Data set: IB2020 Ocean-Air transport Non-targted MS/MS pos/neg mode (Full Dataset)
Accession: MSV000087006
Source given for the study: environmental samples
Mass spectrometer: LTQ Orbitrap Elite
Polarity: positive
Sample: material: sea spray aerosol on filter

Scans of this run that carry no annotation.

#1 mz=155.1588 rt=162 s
#m/e  Rel. Int.
91.054  18
92.060  30
121.098  79
155.159  100

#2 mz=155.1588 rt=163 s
#m/e  Rel. Int.
91.054  16
92.060  27
121.098  75
155.159  100

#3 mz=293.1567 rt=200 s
#m/e  Rel. Int.
105.033  3
171.120  83
172.124  4
275.146  5
293.157  100

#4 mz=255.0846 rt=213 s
#m/e  Rel. Int.
195.062  100
255.084  39

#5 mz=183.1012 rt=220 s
#m/e  Rel. Int.
95.087  4
99.039  2
99.045  15
109.064  2
113.059  2
119.085  3
123.044  3
123.080  16
137.059  3
137.096  12
141.054  2
141.091  37
147.080  3
151.075  2
155.106  13
165.055  2
165.091  32
183.104  100

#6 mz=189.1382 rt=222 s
#m/e  Rel. Int.
145.101  1
147.080  1
161.059  2
161.096  2
171.116  1
189.138  100

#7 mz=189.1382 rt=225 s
#m/e  Rel. Int.
143.085  1
147.080  1
161.059  1
161.096  2
171.080  1
171.116  1
189.138  100

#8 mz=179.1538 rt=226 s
#m/e  Rel. Int.
105.069  1
109.064  1
119.085  2
123.080  1
133.064  1
133.101  2
137.059  1
137.096  1
151.075  2
151.111  1
161.059  2
161.096  2
179.154  100

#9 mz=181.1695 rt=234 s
#m/e  Rel. Int.
181.063  5
181.075  16
181.089  14
181.169  100

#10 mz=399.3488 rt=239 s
#m/e  Rel. Int.
182.190  100

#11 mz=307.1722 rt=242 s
#m/e  Rel. Int.
185.136  100
186.139  6
307.173  86

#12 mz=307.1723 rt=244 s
#m/e  Rel. Int.
185.136  100
186.139  7
307.173  76

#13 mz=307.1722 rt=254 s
#m/e  Rel. Int.
185.136  100
186.139  6
307.173  85

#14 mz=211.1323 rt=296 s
#m/e  Rel. Int.
95.049  21
109.064  7
119.085  7
133.101  35
135.080  7
137.059  9
137.096  17
147.116  9
151.075  16
151.111  30
153.091  8
161.096  12
165.090  9
165.127  14
169.122  21
175.111  11
179.069  9
179.106  27
183.080  7
193.085  13
193.122  46
211.132  100

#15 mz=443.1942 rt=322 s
#m/e  Rel. Int.
187.094  7
196.169  4
241.074  5
259.084  34
277.095  100
295.105  10
300.111  5

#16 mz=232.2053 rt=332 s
#m/e  Rel. Int.
149.023  1
160.030  1
176.033  1
184.031  1
214.083  1
217.073  1
220.030  1
232.205  100

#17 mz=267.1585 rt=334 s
#m/e  Rel. Int.
71.049  5
99.044  100
107.085  7
113.059  9
151.075  6
151.112  7
161.132  6
171.117  5
179.106  7
189.127  16
193.085  6
203.143  12
207.100  8
207.138  15
221.115  5
221.153  8
231.138  19
235.094  5
239.070  10
239.106  6
249.148  30
267.156  56

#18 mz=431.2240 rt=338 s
#m/e  Rel. Int.
54.071  1
109.075  2
111.985  2
121.064  3
130.900  2
135.079  3
151.003  2
151.036  2
151.076  2
152.058  3
181.048  3
182.045  2
183.066  2
189.091  2
193.121  2
201.109  2
209.078  2
229.140  5
297.074  2
299.178  2
413.190  2
431.219  100

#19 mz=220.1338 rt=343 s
#m/e  Rel. Int.
71.050  1
122.096  2
135.081  1
160.074  2
160.120  1
178.121  1
196.031  1
202.089  1
202.125  2
220.134  100

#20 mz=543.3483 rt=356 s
#m/e  Rel. Int.
462.269  7
479.296  34
499.357  4
511.322  100
543.348  74

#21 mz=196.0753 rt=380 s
#m/e  Rel. Int.
114.091  1
164.070  2
181.064  1
181.101  1
196.075  100

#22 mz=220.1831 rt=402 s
#m/e  Rel. Int.
184.206  38
220.182  100

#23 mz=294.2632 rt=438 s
#m/e  Rel. Int.
93.005  37
133.076  93
185.027  34
259.083  100
266.120  60
276.162  75
276.200  73
289.066  46

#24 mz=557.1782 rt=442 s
#m/e  Rel. Int.
229.141  7
279.093  100
377.122  5

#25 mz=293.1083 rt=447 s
#m/e  Rel. Int.
91.054  1
137.096  1
149.096  1
219.057  1
233.152  1
247.169  1
265.085  1
265.124  1
275.107  1
275.163  1
275.200  2
293.109  100

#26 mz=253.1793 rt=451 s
#m/e  Rel. Int.
85.064  8
91.054  7
95.085  5
123.080  7
125.095  5
133.101  8
137.096  29
147.116  5
151.112  6
189.163  10
193.122  5
207.173  8
209.096  8
217.158  11
225.091  11
225.128  6
235.078  7
235.111  5
235.128  6
235.169  41
238.171  9
253.176  100

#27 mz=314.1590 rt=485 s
#m/e  Rel. Int.
125.879  25
152.026  29
167.106  30
180.115  100
186.053  28
188.830  24
219.138  77
222.003  23
230.092  51
270.154  37
271.260  30
272.171  52
282.083  26
282.113  36
286.121  29
286.151  24
290.015  39
296.097  30
296.132  77
296.169  71

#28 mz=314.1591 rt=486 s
#m/e  Rel. Int.
202.200  83
219.140  68
296.168  100

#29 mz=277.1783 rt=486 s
#m/e  Rel. Int.
219.112  93
259.075  4
277.177  100

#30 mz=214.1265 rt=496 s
#m/e  Rel. Int.
71.085  8
102.000  80
214.125  100

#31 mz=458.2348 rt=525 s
#m/e  Rel. Int.
70.948  6
90.867  6
108.904  6
188.963  7
227.125  10
228.871  6
229.141  7
247.235  7
255.156  100
291.158  6
291.193  6
312.223  7
329.143  7
425.332  6

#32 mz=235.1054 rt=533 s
#m/e  Rel. Int.
111.053  20
151.039  48
152.042  2
235.106  100

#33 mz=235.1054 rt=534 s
#m/e  Rel. Int.
111.053  18
151.039  47
152.042  2
235.106  100

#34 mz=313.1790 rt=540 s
#m/e  Rel. Int.
185.096  100
197.096  8
211.111  8
267.174  22

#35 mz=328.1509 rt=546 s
#m/e  Rel. Int.
81.070  47
83.120  29
92.933  26
95.086  55
98.105  33
98.985  73
109.102  72
110.104  57
127.016  69
127.111  48
128.115  61
141.090  29
218.197  45
268.177  53
282.187  34
286.081  28
286.113  46
308.027  29
310.186  100

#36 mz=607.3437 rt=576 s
#m/e  Rel. Int.
327.215  1
607.344  100

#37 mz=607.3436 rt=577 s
#m/e  Rel. Int.
229.140  1
435.234  1
607.345  100

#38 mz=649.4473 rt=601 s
#m/e  Rel. Int.
77.102  2
89.059  7
107.085  4
109.101  4
121.064  2
121.101  2
133.085  6
135.116  2
147.079  4
153.090  3
165.090  4
201.126  2
229.141  5
305.245  2
306.249  4
332.141  2
463.291  3
481.236  2
558.409  2
613.350  2
627.562  4
649.455  100

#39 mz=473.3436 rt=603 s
#m/e  Rel. Int.
437.291  1
473.343  100

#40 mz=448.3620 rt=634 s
#m/e  Rel. Int.
171.137  100

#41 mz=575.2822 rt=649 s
#m/e  Rel. Int.
455.333  3
456.341  1
495.325  1
575.282  100

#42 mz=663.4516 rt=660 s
#m/e  Rel. Int.
543.383  14
663.448  100

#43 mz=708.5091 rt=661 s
#m/e  Rel. Int.
284.299  91
587.404  100
588.411  65

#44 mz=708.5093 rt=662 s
#m/e  Rel. Int.
74.940  67
170.948  75
215.100  70
218.119  72
282.786  70
287.877  100
314.056  70
392.728  69
471.316  69
668.896  74

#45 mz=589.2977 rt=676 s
#m/e  Rel. Int.
98.895  1
109.100  1
288.009  1
337.020  1
356.722  1
469.350  4
470.353  1
509.344  1
589.297  100

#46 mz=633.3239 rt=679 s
#m/e  Rel. Int.
95.085  1
218.251  1
281.808  1
287.283  1
307.188  1
313.274  1
321.165  1
477.664  1
513.372  4
514.370  1
531.752  1
633.323  100

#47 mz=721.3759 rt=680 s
#m/e  Rel. Int.
54.080  1
59.953  1
77.898  1
79.036  1
104.119  1
106.981  1
180.849  1
247.166  1
325.125  1
342.334  1
346.012  1
454.658  1
601.420  3
621.498  1
628.333  1
721.374  100

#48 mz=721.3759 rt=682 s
#m/e  Rel. Int.
54.079  2
80.929  2
93.986  2
106.936  2
118.979  2
127.068  2
229.140  3
254.182  2
269.763  3
321.165  2
331.985  2
397.271  5
721.368  100

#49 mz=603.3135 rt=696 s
#m/e  Rel. Int.
483.364  3
523.356  1
603.313  100

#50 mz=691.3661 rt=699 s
#m/e  Rel. Int.
82.984  1
220.186  1
247.951  1
334.304  1
341.309  1
344.319  1
394.894  1
445.780  1
446.259  1
515.709  1
564.367  1
571.412  3
640.561  1
691.364  100

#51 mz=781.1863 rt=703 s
#m/e  Rel. Int.
50.930  4
50.959  3
67.071  4
91.045  4
97.025  3
109.911  4
166.057  4
185.799  4
192.054  4
196.021  4
199.924  3
205.902  4
279.706  4
435.001  4
602.798  3
603.219  4
781.184  100

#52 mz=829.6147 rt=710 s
#m/e  Rel. Int.
52.992  4
62.939  4
66.055  6
81.014  5
195.099  11
209.138  5
216.055  5
227.947  5
229.142  10
257.739  5
278.813  5
319.222  5
321.239  25
337.272  11
364.380  5
409.276  5
531.363  100
657.505  29
829.622  55

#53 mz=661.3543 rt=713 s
#m/e  Rel. Int.
63.956  1
77.904  1
97.100  1
137.949  1
143.944  1
195.099  1
317.067  1
405.225  2
440.822  1
489.352  5
541.402  4
661.355  100

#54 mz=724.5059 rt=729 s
#m/e  Rel. Int.
75.058  6
83.024  7
160.901  7
186.088  7
248.242  8
260.305  7
288.126  7
305.378  7
361.828  6
439.201  14
495.267  34
511.259  90
537.372  7
551.323  15
567.321  100
574.404  6
618.403  7
623.383  38
683.763  6

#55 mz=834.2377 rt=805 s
#m/e  Rel. Int.
91.057  29
149.045  16
167.055  53
221.085  15
225.042  30
239.094  87
240.095  29
241.091  19
285.010  20
299.060  100
300.061  36
301.058  44
344.974  19
355.069  74
356.068  32
357.066  53
359.027  44
360.029  21
361.025  28
373.080  16
375.077  12
417.034  15

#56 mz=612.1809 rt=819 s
#m/e  Rel. Int.
91.057  46
149.045  9
167.055  30
221.083  9
239.094  55
240.095  16
241.091  24
268.977  9
285.009  20
286.009  9
287.010  14
299.061  36
300.061  17
301.058  33
303.019  12
305.019  11
355.069  60
356.069  39
357.067  100
373.078  10
375.078  19
420.992  21

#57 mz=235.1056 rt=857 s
#m/e  Rel. Int.
111.053  20
131.974  3
151.039  53
211.928  2
217.158  3
226.894  2
235.106  100

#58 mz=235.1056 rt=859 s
#m/e  Rel. Int.
111.053  18
151.038  50
211.925  2
217.123  3
217.157  2
235.106  100

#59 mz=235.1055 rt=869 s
#m/e  Rel. Int.
111.053  18
131.974  2
151.038  47
217.121  2
217.158  3
235.106  100

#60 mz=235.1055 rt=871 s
#m/e  Rel. Int.
111.053  17
151.039  48
217.157  3
235.106  100

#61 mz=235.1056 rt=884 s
#m/e  Rel. Int.
111.053  19
151.039  51
217.158  3
235.106  100

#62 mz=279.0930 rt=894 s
#m/e  Rel. Int.
60.991  2
73.883  1
86.866  1
145.011  1
146.931  2
152.068  1
203.805  1
217.842  1
219.135  1
232.885  1
243.100  1
261.148  3
273.920  1
279.093  100

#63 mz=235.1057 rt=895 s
#m/e  Rel. Int.
111.053  14
151.039  45
217.123  2
217.157  4
235.106  100
